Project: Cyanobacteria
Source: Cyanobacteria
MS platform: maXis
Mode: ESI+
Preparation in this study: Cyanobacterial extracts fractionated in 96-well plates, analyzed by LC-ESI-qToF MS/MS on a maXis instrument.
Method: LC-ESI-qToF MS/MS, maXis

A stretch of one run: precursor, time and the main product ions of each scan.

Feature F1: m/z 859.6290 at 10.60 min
164.9274 5
259.0752 5
265.9564 5
303.2381 6
315.1578 8
320.8641 6
325.0272 5
327.2556 5
371.1644 9
379.2368 6
388.8664 5
404.8315 6
438.1834 5
441.1589 5
441.2959 100
442.3015 49
443.2943 12
497.3304 6
614.4784 8
617.4618 8
629.4743 12
630.4776 5
728.8282 5
815.0504 5
839.4908 7
840.4878 5
855.4979 7
857.5060 7

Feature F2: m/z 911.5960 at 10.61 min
142.9498 10
190.0831 9
237.2284 11
282.1013 11
344.0784 9
346.2599 9
362.9254 9
378.2917 9
378.3420 10
385.8620 9
413.2237 9
421.3180 9
442.9833 9
494.5656 100
495.5636 37
496.5657 11
543.3721 9
583.2280 12
587.2916 10
616.4385 11
636.5782 10
657.3360 37
658.3464 29
703.8574 12
728.4253 9
733.4293 9
781.2432 10
909.5480 19

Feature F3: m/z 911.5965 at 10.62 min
226.9519 21
247.0452 8
257.0194 9
313.2642 9
383.2744 8
393.2704 9
404.9236 8
494.5643 100
494.6709 8
495.5652 58
496.5694 12
498.5774 8
522.5639 8
587.2626 20
602.4996 8
631.2565 18
657.3483 23
658.3399 11
659.3444 18
670.3105 11
705.6220 11
781.3989 10
797.3012 8
874.5065 9
880.7385 9
895.4768 19
909.5206 15
909.6557 10

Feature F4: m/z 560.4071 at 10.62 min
112.9859 18
158.9642 22
169.0474 22
226.9566 19
241.1652 19
250.0667 87
250.0951 20
282.0956 100
283.0961 27
284.9060 19
334.8563 19
371.1644 21
385.2055 18
433.4718 21
435.6997 18
458.2852 20
521.7544 19
525.3702 17
527.2925 20
528.3167 18
551.0584 26
556.3409 19
557.3297 23
557.4340 22
557.7501 19
558.3702 54
558.5588 52
558.8600 20

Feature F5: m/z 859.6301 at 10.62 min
151.1498 5
208.2077 6
222.0809 5
251.9460 5
316.1543 5
374.2368 5
383.2938 6
439.5342 5
441.2978 100
442.2977 27
443.3009 9
467.8226 5
528.2252 5
534.2711 6
581.2446 5
612.7079 5
613.4938 7
629.4703 12
630.4822 11
631.4843 5
671.4756 5
839.4899 9
840.5051 7
855.4832 5
855.5906 5
856.4924 11
857.4661 10
857.5171 6

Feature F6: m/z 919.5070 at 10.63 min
149.0237 45
161.0930 48
172.9982 54
226.9528 61
238.9204 53
242.9891 79
253.9782 47
286.9767 87
362.9161 72
424.8918 44
441.2854 44
506.4220 58
565.9538 62
575.1668 54
583.2567 100
584.2390 45
598.8608 50
609.2894 46
622.8889 60
641.2718 45
682.8798 56
749.3481 54
750.3506 70
789.9973 61
831.3872 88
832.3918 95
864.1788 50
902.4933 66

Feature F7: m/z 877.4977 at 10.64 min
226.9521 43
294.9501 26
313.2768 22
455.2879 20
455.3178 18
456.2755 22
457.2746 55
458.2673 21
460.2728 18
495.5546 21
518.3459 17
583.2478 100
613.4822 28
623.2632 23
634.8753 22
686.4731 23
715.3707 36
716.3792 22
717.3763 17
837.4792 18
839.4904 63
840.4938 57
841.4805 32
855.4895 36
857.4861 17
874.5069 23
874.6069 43
875.6108 21

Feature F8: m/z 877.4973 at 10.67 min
69.9900 29
226.9474 44
313.2731 30
342.1280 31
404.9066 31
441.2812 55
452.3311 33
458.2693 33
459.3454 30
551.3899 29
583.2509 100
584.2602 39
603.4572 29
605.2577 30
613.4799 60
614.4548 36
624.2578 42
635.7697 30
653.4650 42
686.4677 70
741.5770 32
771.5063 34
787.5526 48
839.4919 35
861.4658 33
863.5026 36
873.4891 39
874.5969 86

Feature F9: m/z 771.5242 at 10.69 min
226.9527 89
236.1544 26
261.2224 18
310.2443 18
313.2770 27
355.2497 18
362.9268 39
430.9112 33
474.3829 26
475.3838 16
491.2529 21
493.2750 100
494.2785 34
498.9012 57
519.2894 39
566.8895 17
567.8771 19
589.4772 18
590.4742 41
634.8680 43
687.4931 17
704.6154 60
705.6183 33
726.5817 22
734.5909 18
768.4858 22
768.5927 22
769.5990 26

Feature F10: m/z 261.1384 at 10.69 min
131.9617 100
162.9498 59
167.2072 67
187.0520 58
190.9812 70
259.1118 86

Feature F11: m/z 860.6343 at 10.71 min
158.9720 17
226.9521 10
233.1049 7
313.2645 7
315.1568 6
320.8637 11
321.8627 6
430.9115 7
438.8580 8
441.2976 100
441.3841 8
442.2997 43
443.3067 6
445.3446 6
463.2873 7
494.5629 16
554.9564 8
631.4395 6
638.4719 7
676.6782 7
677.0458 6
706.6141 7
757.5710 7
791.5270 11
840.4934 7
856.4943 12
857.6797 7
858.4556 7

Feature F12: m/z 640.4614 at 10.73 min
201.0900 65
202.1525 63
226.9476 63
229.0281 62
250.0035 65
283.2596 62
284.2275 58
284.2597 82
311.2998 100
313.2764 60
336.9277 62
352.8082 57
363.1102 92
381.3049 65
447.8973 57
483.3334 62
495.5693 60
515.0745 88
547.3067 92
548.3216 60
565.3237 69
568.4796 58
574.3120 78
577.2778 75
620.7938 66
637.2978 75
637.9679 63
638.4247 68

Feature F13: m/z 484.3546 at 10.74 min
121.0605 3
125.1076 3
133.0822 2
165.8411 3
184.9838 3
206.0429 100
207.0426 11
216.0951 3
216.9297 4
226.9446 4
243.0170 3
265.9758 3
301.1760 3
339.7689 3
411.9745 2
421.4078 3
441.2987 18
442.2965 7
448.2769 3
451.2568 3
471.3806 3
479.2385 3
480.5428 6
481.2620 13
481.5529 39
482.2698 10
482.5560 7
482.8191 3

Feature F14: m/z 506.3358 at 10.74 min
146.0575 43
165.0884 75
186.8998 52
200.1008 47
202.1329 37
225.7738 40
227.0486 71
228.0165 43
230.1006 34
254.2764 34
270.3148 65
297.3235 37
306.9263 53
321.8559 35
349.2029 41
377.3014 40
417.7388 45
431.2412 37
435.3425 40
437.2405 37
439.1486 100
441.3003 45
463.2621 37
464.3465 37
503.3513 35
503.4562 37
504.5164 38
506.3304 39

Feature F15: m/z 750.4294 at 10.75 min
104.8535 8
226.9529 13
228.0222 9
236.1497 23
309.9007 11
310.8719 9
345.2792 9
349.1955 9
425.0928 10
463.3050 9
474.3748 29
475.3880 12
476.1978 8
477.0364 9
494.5685 12
512.3532 22
569.5483 9
586.5421 18
709.3778 100
710.3850 25
711.3796 49
712.3821 27
734.5912 13
747.4211 14
747.5643 8
747.8481 24
748.4461 11
748.5041 8

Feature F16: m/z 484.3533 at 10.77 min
129.9942 4
156.1380 4
157.1865 4
180.9809 4
205.9198 3
206.0424 100
207.0536 7
254.1436 4
272.1330 4
329.1707 4
346.0864 5
349.1775 5
371.1688 3
396.0149 4
403.3279 4
440.4408 4
441.2964 23
442.2979 7
443.3121 5
448.2229 3
453.7893 3
469.4648 4
480.5428 15
481.2648 13
481.5538 49
481.7914 4
482.2647 17
482.5521 10

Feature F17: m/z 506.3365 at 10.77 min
111.1216 56
155.0680 56
155.0953 66
157.0571 53
176.0801 54
186.8824 57
198.1100 64
200.0673 63
210.9914 56
227.0489 100
228.0261 100
256.3005 64
284.3055 53
306.2508 56
306.8989 60
371.1587 74
372.2163 64
421.2165 54
441.2977 87
442.3045 57
469.3398 53
498.2458 69
503.2784 56
503.3097 63
503.4027 76
504.3577 74
504.4266 61
504.4805 63

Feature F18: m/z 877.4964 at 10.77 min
158.9632 54
183.9435 38
226.9475 52
257.0996 39
278.2806 38
290.0559 38
294.9396 39
324.1169 38
353.2735 65
371.1753 38
456.3154 74
583.2556 47
584.2638 49
607.4213 100
613.4752 39
615.4783 55
621.2250 57
623.2376 36
631.4798 44
716.5778 40
811.5603 51
839.4965 39
840.4890 49
841.5306 50
857.4763 38
874.6030 54
875.4401 51
875.5847 54

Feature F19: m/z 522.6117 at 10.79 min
120.8506 36
142.9382 36
158.9625 34
177.1093 36
184.8858 72
207.1241 32
270.3108 73
311.3466 38
313.2247 40
355.3935 37
387.1658 40
406.9776 38
427.3495 33
435.9085 36
441.3007 89
442.2964 34
450.7507 35
455.2620 31
455.3058 44
456.8359 65
459.3392 32
481.3507 31
482.9983 38
485.3017 53
486.7891 31
519.3026 47
519.3979 34
520.5800 100

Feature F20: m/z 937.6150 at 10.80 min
128.0479 54
158.9655 39
199.1434 52
226.9472 74
228.1640 40
253.2467 48
259.0886 48
324.1602 42
350.8756 47
362.9315 51
441.2929 42
450.8437 43
494.5729 80
502.3327 39
502.3781 48
520.6152 43
521.3129 56
522.5902 63
523.6022 68
567.8791 39
579.3091 54
629.5341 39
658.3525 46
683.3615 100
702.8245 41
702.8667 56
763.8149 42
770.8386 43

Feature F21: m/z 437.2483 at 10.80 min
149.0338 89
158.9635 100
183.1132 78
186.2180 78
226.9511 73
239.1518 82
300.9868 64
305.2105 69
315.1562 56
320.8671 69
322.8786 80
371.1729 87
372.8619 78
373.1695 71
384.2227 82
393.3384 80
397.8669 95
434.2895 84
435.2128 47
435.3396 78

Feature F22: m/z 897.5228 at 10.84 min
111.1172 22
226.9533 70
325.1024 22
466.5491 28
480.5474 36
494.5653 51
495.5643 29
500.1589 26
527.2238 29
583.2503 47
637.4844 25
645.3439 24
655.2692 100
658.3610 21
725.3152 62
726.3112 31
767.3691 33
783.4001 21
857.5333 26
863.4887 38
864.4844 51
867.5054 21
877.4803 23
879.4854 40
893.4703 56
893.5780 23
894.4734 38
895.4756 56

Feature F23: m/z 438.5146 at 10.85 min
150.0312 100
185.8863 83
212.2417 96
214.2470 85
271.1124 85
302.2303 96
347.7873 90
355.2012 98
371.1297 92
371.1638 75
381.2042 79
393.3410 71
397.0644 73

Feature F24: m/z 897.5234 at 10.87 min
158.9631 40
226.9504 44
240.9674 44
270.9835 64
326.9423 37
362.9405 34
480.5527 61
485.7553 32
583.2516 100
592.8123 31
624.2505 40
637.4805 33
656.2653 40
697.3173 55
712.3294 31
725.3149 54
764.8126 35
795.3781 50
833.6151 40
863.5079 49
864.4833 32
865.5086 38
879.4890 68
893.4636 61
894.4746 50
894.8152 38
895.4838 44
895.5920 43

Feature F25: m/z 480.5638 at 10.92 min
226.9445 58
228.2747 60
243.8678 74
283.1771 58
349.2921 66
386.3937 65
387.7994 61
433.3307 66
435.0061 56
441.2986 100
442.2964 42
477.2211 52
477.2708 69
477.7886 68
478.2879 45
478.3282 56

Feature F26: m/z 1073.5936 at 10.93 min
169.0810 5
226.9475 4
249.9345 5
278.0344 4
313.2696 4
362.9171 4
406.2822 4
419.3592 4
444.8072 5
526.3284 4
557.3740 4
592.8123 4
658.4501 4
659.3621 9
681.3456 4
727.5551 4
783.0964 4
794.3365 4
894.4706 4
918.5648 4
936.1589 4
937.5886 100
937.6855 6
938.5862 61
938.8036 4
939.5892 20
940.5781 7
1009.8670 4

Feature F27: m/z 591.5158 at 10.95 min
95.0862 7
133.1026 12
147.1150 7
149.1303 8
163.1431 7
177.1650 8
185.1297 7
203.1184 9
241.2421 7
251.1123 7
261.2204 30
310.0893 7
313.2718 75
314.2772 32
315.2818 11
317.9326 7
335.2579 100
336.2621 21
455.3053 7
507.4375 7
525.2829 7
573.4803 27
574.4922 16
576.5046 9
588.4167 9
589.4035 16
589.4187 10
589.4792 8

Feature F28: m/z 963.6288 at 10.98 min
135.1215 43
148.9202 52
226.9523 100
311.2932 54
319.2289 45
345.0156 66
347.1000 49
368.9848 53
378.8985 58
385.0124 54
494.5526 48
515.3626 49
529.1501 74
532.3805 47
543.3472 46
583.2550 43
584.5005 45
588.4624 53
592.8350 66
597.4911 53
609.4743 45
635.3868 48
684.3716 57
795.3751 63
875.4694 51
913.4725 52
920.4756 46
959.6611 43

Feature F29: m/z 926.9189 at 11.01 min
154.0951 5
209.0410 5
259.1003 5
263.1299 5
304.9172 5
313.2746 8
327.2262 5
335.2544 10
347.4009 5
404.9149 5
405.6841 5
459.2990 5
488.8795 5
494.5631 100
494.8569 5
495.5701 59
496.5754 6
497.5692 5
500.4278 5
508.5813 9
515.8694 5
645.3463 5
790.0054 5
792.5471 5
905.5176 5
922.6749 5
923.5016 6
924.0013 5

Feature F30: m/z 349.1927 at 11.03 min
233.0686 100
305.1540 75
347.1339 83

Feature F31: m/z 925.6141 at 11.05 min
158.9590 17
226.9494 15
242.9299 10
361.1711 10
369.8195 12
430.9128 10
437.1879 11
439.1667 9
489.3685 9
493.2771 10
494.5637 100
495.5698 29
496.5735 10
501.4037 10
505.4539 10
509.2329 10
522.5862 10
522.6180 11
683.3472 19
684.3466 9
711.5072 10
740.6147 10
785.5931 11
789.9719 14
821.3995 11
922.0099 56
922.4749 11
923.6641 9

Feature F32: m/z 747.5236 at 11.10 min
127.0428 29
226.9510 32
277.1714 36
309.2459 48
315.2737 32
474.3745 39
493.2764 84
494.5671 100
495.2948 78
495.5708 43
496.2961 31
508.5659 36
564.9316 29
571.4634 72
572.4684 40
573.4821 60
608.8772 48
678.4387 34
701.4254 31
709.3754 97
710.3793 36
711.3875 29
717.3701 29
743.5029 38
744.5622 32
744.8297 50
745.4222 57
745.5601 32

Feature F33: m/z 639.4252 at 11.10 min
122.0963 49
129.9917 53
148.0050 51
149.0723 52
246.8294 51
249.1015 55
254.2891 52
266.9699 57
283.2590 82
311.3006 51
403.2233 55
446.1137 62
459.9184 54
484.5467 56
506.2914 52
512.3190 48
554.2212 55
569.3062 67
570.3207 61
575.6777 53
608.4496 49
620.5119 49
635.4388 49
636.4288 100
636.9197 53
637.4499 74
637.5193 51
637.9146 58

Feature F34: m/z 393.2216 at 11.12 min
47.9292 44
108.0360 38
129.9825 41
155.1743 40
158.9570 51
188.9788 100
226.9475 94
243.2373 49
308.9518 47
322.8670 40
327.0754 51
353.1861 46
354.1405 49
390.1860 35
391.1645 26
391.1875 45

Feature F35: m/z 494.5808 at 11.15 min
226.9522 100
242.2836 65
270.3147 100
492.5453 43

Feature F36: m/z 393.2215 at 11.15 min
109.0831 74
158.0183 46
158.9623 100
186.0842 53
226.9529 49
237.0779 54
242.1023 46
247.1668 58
277.2216 72
310.8715 51
345.1197 51
390.2406 68
391.1925 43

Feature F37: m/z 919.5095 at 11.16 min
132.9902 41
158.1159 40
158.9629 36
252.9797 43
265.9624 35
270.0219 41
270.9843 38
292.0681 38
431.9269 47
459.0506 65
494.5779 66
495.5656 48
523.5964 36
551.2118 45
583.2512 100
595.1884 42
599.2447 41
609.3033 35
647.8344 45
711.2937 88
751.3266 73
752.3459 36
753.3478 56
854.6297 42
855.6276 42
902.4754 56
915.6430 36
917.5171 38

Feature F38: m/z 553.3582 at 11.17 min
264.2681 4
278.2872 3
282.2730 3
441.2158 3
497.2793 100
498.2825 32
499.2862 6
516.5146 3
534.5241 12
535.5257 5
550.6249 3
551.3564 12
551.6312 2
551.8322 4

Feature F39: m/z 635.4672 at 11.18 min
124.1189 13
158.9599 30
163.0109 14
173.1605 23
226.9485 100
250.0635 16
291.2157 14
294.9416 23
308.1198 14
327.1366 14
337.0193 14
362.2309 14
362.9279 39
363.9339 16
364.9279 15
380.7885 15
403.2272 12
429.7628 15
430.9127 27
432.9000 21
434.9189 16
451.4977 13
457.2928 17
499.8899 16
586.5151 15
592.4247 13
633.4189 38
633.5142 18

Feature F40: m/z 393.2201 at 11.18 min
66.9322 35
133.1074 46
134.0929 83
149.0237 38
158.9619 100
205.0065 55
224.1171 51
226.9543 42
227.9590 52
230.0281 55
250.1705 46
322.2504 34
323.2519 40
347.2493 35
348.1362 38
354.8037 36
391.2049 41

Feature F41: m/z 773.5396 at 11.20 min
147.1104 16
158.9629 25
159.0057 16
195.0040 15
203.0988 15
218.1389 16
226.9488 40
243.0874 15
332.8328 23
338.2772 16
362.9246 24
401.9385 15
430.9159 45
493.2736 77
494.2889 35
494.5585 41
495.2868 20
498.8902 44
521.2999 31
566.8836 28
689.5165 21
736.6202 20
756.5967 16
758.5989 23
770.5736 16
770.6271 23
771.4861 100
771.6068 35

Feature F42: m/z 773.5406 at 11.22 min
97.0285 17
122.0972 22
123.0958 18
133.0935 12
164.9189 16
226.9509 45
243.0804 10
265.9585 10
279.2300 10
362.9282 20
430.9168 43
474.3704 13
493.2749 55
494.2750 16
494.5635 18
495.5773 19
498.9093 19
521.3072 14
522.3090 13
566.8926 26
607.3102 11
752.6117 16
758.5891 13
761.6022 12
770.6121 25
771.3701 14
771.4863 100
771.6058 13

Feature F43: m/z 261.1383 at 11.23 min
211.0630 86
259.0827 74
259.1279 100

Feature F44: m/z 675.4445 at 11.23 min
142.9426 20
164.9210 40
210.9339 23
217.1210 58
226.9471 35
232.9085 100
233.9077 20
236.9254 23
263.1202 20
278.9274 21
284.0496 27
287.2012 20
362.9279 20
379.2400 21
397.0916 26
421.2273 22
454.5428 27
495.6044 21
510.3154 21
540.8826 20
607.2874 26
637.9034 24
639.3670 24
671.4116 21
672.4500 29
673.2549 20
673.3904 32
673.6887 26

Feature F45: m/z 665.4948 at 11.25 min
158.9406 58
185.0570 100
204.1100 59
214.1569 89
216.0812 63
222.8736 53
230.0645 56
253.8705 58
257.1125 53
272.1918 65
283.2638 59
311.3004 60
329.1775 60
343.1931 59
352.7975 63
353.2275 59
362.9273 83
384.1439 55
385.0963 60
400.2676 54
403.3034 53
468.3783 55
484.3627 59
535.3253 64
538.2672 85
552.3209 67
658.9768 67
663.4327 85

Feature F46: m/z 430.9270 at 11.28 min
153.0473 8
158.9633 27
177.1008 9
202.8922 10
226.9522 100
227.9542 20
252.8721 7
279.2308 9
292.9678 9
298.3336 7
311.2928 5
340.3675 7
362.9251 8
375.1940 9
375.2402 8
387.1418 7
412.2578 10
416.2518 9
428.2860 16
429.1749 10
429.3153 30

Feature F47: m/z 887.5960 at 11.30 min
152.0836 34
158.9633 34
362.2316 31
469.3295 68
494.5579 90
495.5730 56
549.2686 34
553.2944 31
559.2275 33
560.2332 61
591.2745 63
609.2642 36
631.3337 100
659.3607 81
660.3506 46
707.5060 31
725.5231 45
726.5107 33
733.3931 30
821.4630 30
823.5192 30
843.4376 34
883.5471 33
884.6636 44
885.3228 37
885.5241 30
885.5826 39
885.6722 39

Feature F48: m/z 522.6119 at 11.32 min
122.0677 5
184.0944 6
185.0814 4
185.8945 4
223.1321 4
226.9546 4
242.1151 4
244.1130 9
245.1252 5
270.3106 5
297.1829 4
320.8621 16
330.8489 7
348.9539 4
354.2119 4
360.8350 5
371.1568 4
439.1672 4
448.2476 5
454.9765 4
455.2117 4
480.5125 100
481.5166 14
506.5334 4
518.0334 4
519.8339 5
520.5773 25
520.8276 4

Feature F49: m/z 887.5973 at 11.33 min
158.9647 33
266.2745 23
293.2095 22
299.1968 29
308.2563 29
355.0551 26
358.2726 23
362.9324 26
373.0687 23
385.2368 23
441.3094 23
452.5134 21
469.2486 21
475.3298 23
482.3239 22
494.5658 31
495.5671 23
497.2860 25
531.4504 24
592.2618 45
628.3399 28
631.3301 76
632.3297 32
643.4409 23
659.3541 100
660.3636 30
725.5197 48
843.3996 26

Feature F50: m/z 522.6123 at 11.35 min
184.0673 5
211.2050 5
213.0805 5
243.7995 5
244.1185 18
252.8683 5
256.2670 6
270.3139 10
271.3221 7
273.1644 5
276.1395 5
278.7318 5
284.8153 8
320.8749 14
368.6571 6
388.8421 8
402.3924 5
441.5142 5
480.5098 100
481.5201 19
498.2761 5
502.3493 5
519.3269 5
519.4244 5
519.8252 5
520.3758 6
520.4342 23
520.5763 24

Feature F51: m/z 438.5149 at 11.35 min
181.0850 65
184.8945 80
214.2587 85
223.1112 78
270.3134 84
271.1878 93
289.0935 80
326.8020 64
371.1527 69
402.4962 80
406.2422 100
427.4225 76
436.1813 56
436.4977 78
